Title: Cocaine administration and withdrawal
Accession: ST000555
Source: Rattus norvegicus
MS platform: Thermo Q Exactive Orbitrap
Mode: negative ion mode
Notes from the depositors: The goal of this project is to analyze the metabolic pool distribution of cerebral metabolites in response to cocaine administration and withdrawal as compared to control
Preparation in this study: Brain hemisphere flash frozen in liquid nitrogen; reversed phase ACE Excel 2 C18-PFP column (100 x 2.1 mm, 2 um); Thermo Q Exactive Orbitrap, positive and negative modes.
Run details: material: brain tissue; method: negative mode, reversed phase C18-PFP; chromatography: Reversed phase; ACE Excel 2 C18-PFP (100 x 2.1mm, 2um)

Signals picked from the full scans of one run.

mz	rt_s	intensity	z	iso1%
469.9	37	1.5e5	1	17
329.0	37	1.2e5	-	-
128.0	37	8.7e4	-	-
287.0	37	8.7e4	-	-
427.0	37	7.4e4	1	26
475.8	37	6.5e4	1	39
281.0	37	6.1e4	-	-
561.8	37	5.9e4	-	-
323.0	37	5.3e4	-	-
464.0	37	5.2e4	-	-
195.0	37	1.5e6	1	8
218.0	37	1.4e5	-	-
165.0	38	3.0e5	-	-
135.0	38	1.7e5	-	-
245.0	38	1.6e5	1	18
236.1	38	8.8e4	1	15
313.9	38	5.3e4	-	-
214.0	39	1.0e6	1	8
89.0	39	6.3e5	-	-
124.0	39	5.3e5	1	7
88.0	39	2.8e5	-	-
104.0	39	2.3e5	-	-
131.0	39	8.3e4	-	-
393.2	39	5.8e4	-	-
145.0	39	2.2e5	-	-
318.0	39	1.0e5	1	25
400.9	39	9.8e4	1	38
284.1	39	7.4e4	-	-
311.1	39	7.2e4	-	-
304.0	39	7.0e4	-	-
291.2	39	6.2e4	-	-
118.0	40	7.9e5	-	-
298.1	40	3.1e5	1	17
305.1	40	2.4e5	1	16
393.9	40	1.2e5	1	32
268.0	40	8.5e4	-	-
286.1	40	6.0e4	-	-
179.0	40	1.8e6	1	7
101.0	40	1.5e5	-	-
365.0	40	1.2e5	-	-
117.0	40	8.0e4	-	-
184.1	40	7.5e4	-	-
186.0	40	7.4e5	1	9
366.1	40	4.5e5	1	19
359.0	40	4.4e5	1	21
185.1	40	3.0e5	-	-
119.0	40	2.4e5	-	-
325.1	40	2.0e5	1	21
161.0	40	2.0e5	1	8
113.0	40	1.4e5	-	-
332.1	40	1.2e5	-	-
404.0	40	1.2e5	1	23
365.3	40	1.0e5	-	-
143.0	40	8.2e4	-	-
372.2	40	7.5e4	-	-
260.9	40	6.5e4	-	-
388.0	40	6.5e4	-	-
278.9	40	6.3e4	-	-
381.0	40	5.5e4	-	-
90.1	40	5.5e4	-	-
164.0	41	2.4e5	-	-
343.9	41	2.2e5	1	17
87.0	41	2.1e5	-	-
351.2	41	1.3e5	1	33
397.0	41	8.0e4	-	-
128.0	41	2.8e5	-	-
155.1	41	1.2e5	1	12
308.0	41	1.1e5	-	-
376.1	41	9.8e4	-	-
346.9	41	9.2e4	-	-
353.1	41	6.0e4	-	-
267.0	41	5.9e4	-	-
315.1	41	5.9e4	-	-
379.0	42	6.3e4	-	-
167.0	42	5.1e6	1	7
357.0	42	2.4e5	-	-
173.1	42	2.3e5	1	10
373.0	42	2.3e5	1	19
540.6	42	8.6e4	-	-
708.4	42	7.0e4	-	-
714.8	42	5.8e4	1	34
335.0	42	1.3e6	1	15
91.0	43	2.5e6	1	4
509.0	43	2.4e5	1	25
135.0	43	2.1e5	1	7
515.1	43	8.8e4	1	20
154.0	43	4.9e5	-	-
496.1	43	1.3e5	1	18
682.9	43	9.1e4	1	33
612.0	43	8.0e4	-	-
340.9	44	3.3e5	1	13
114.0	44	3.8e5	1	6
375.0	44	8.1e4	-	-
408.0	47	7.3e4	1	17
253.1	47	1.2e6	1	10
507.0	47	1.5e5	1	21
427.0	48	1.2e5	1	18
503.1	48	1.6e6	1	21
677.1	48	1.6e5	1	32
341.0	48	6.4e4	1	14
548.9	48	5.4e4	1	22
389.1	49	1.3e5	1	19
116.0	51	5.6e5	1	6
222.0	51	6.5e4	1	11
179.0	51	1.3e5	1	9
304.0	51	1.1e5	1	12
665.1	52	1.0e6	1	26
382.1	52	1.6e5	1	16
151.0	53	3.7e5	1	7
817.0	54	6.7e4	1	36
415.2	54	1.6e5	1	18
665.1	55	7.3e5	1	23
862.0	56	9.0e4	1	38
196.0	56	1.6e5	1	13
283.1	57	1.1e5	1	13
305.0	58	1.2e5	1	11
181.0	60	1.5e5	1	9
191.9	60	1.1e5	1	12
827.1	61	1.2e6	1	33
979.0	62	1.7e5	1	32
151.0	62	5.2e5	1	7
405.1	62	5.7e4	1	17
148.0	63	1.5e5	1	8
755.1	64	9.7e4	1	31
357.1	64	6.2e4	1	16
183.0	66	5.5e4	-	-
346.1	68	1.1e5	1	14
989.1	70	1.2e6	1	35
223.0	75	1.8e5	1	13
242.1	76	1.1e5	1	12
236.1	80	8.1e4	1	13
130.0	80	4.9e5	1	7
737.5	80	1.3e5	1	18
818.4	81	3.6e5	1	23
278.1	81	3.2e5	1	15
737.2	81	8.5e4	1	28
557.0	81	2.0e5	1	21
899.4	82	4.2e5	1	23
318.0	82	7.9e4	1	14
980.4	82	3.4e5	-	-
521.9	83	8.5e4	1	21
243.0	84	1.1e6	1	12
133.1	84	7.7e5	1	7
486.9	84	5.7e5	1	20
111.0	84	5.3e5	-	-
377.0	84	7.4e4	1	14
130.0	84	6.6e5	1	6
393.1	84	7.6e4	1	14
374.1	84	5.6e4	1	14
310.0	85	6.1e4	1	15
218.1	85	1.3e6	1	10
437.0	85	3.3e5	1	18
257.1	86	8.2e4	1	12
232.0	86	7.8e4	1	12
476.0	86	6.0e4	1	22
384.1	87	7.5e4	1	23
247.1	88	8.9e4	1	15
443.2	89	2.4e5	1	26
167.0	89	7.0e4	1	10
314.2	89	6.3e4	1	16
405.1	91	3.4e5	1	20
673.1	92	1.9e5	1	31
275.1	92	1.2e5	1	16
802.1	92	5.7e4	-	-
267.1	93	2.8e6	1	12
534.9	93	4.6e5	1	24
802.8	93	2.9e5	-	-
135.0	93	6.3e4	1	9
697.0	93	5.3e4	1	28
429.2	94	9.5e4	1	21
283.1	94	1.7e5	1	14
380.2	94	1.4e5	1	21
170.1	95	6.5e4	-	-
282.1	95	8.6e5	-	-
203.0	95	1.1e5	1	10
412.2	95	8.4e4	1	24
565.1	95	8.4e4	1	24
847.9	95	6.0e4	1	49
344.0	98	5.2e4	1	21
210.0	99	1.5e5	1	12
274.1	99	9.0e4	1	15
933.4	100	7.2e4	1	42
369.2	101	1.7e5	1	21
238.0	102	1.0e5	1	19
416.2	105	9.4e4	1	24
267.1	105	8.5e4	1	15
369.1	107	2.4e5	1	19
585.0	107	7.1e5	1	25
292.1	107	6.8e5	1	14
207.0	107	1.4e5	-	-
202.1	107	5.5e4	1	7
281.1	108	6.0e4	1	14
233.0	109	4.1e5	1	10
296.1	110	1.1e5	1	16
364.2	110	6.8e4	1	15
411.2	112	6.2e4	1	21
453.3	113	8.1e4	1	28
172.1	113	1.1e6	1	9
171.2	114	6.3e4	-	-
188.1	114	8.2e4	1	12
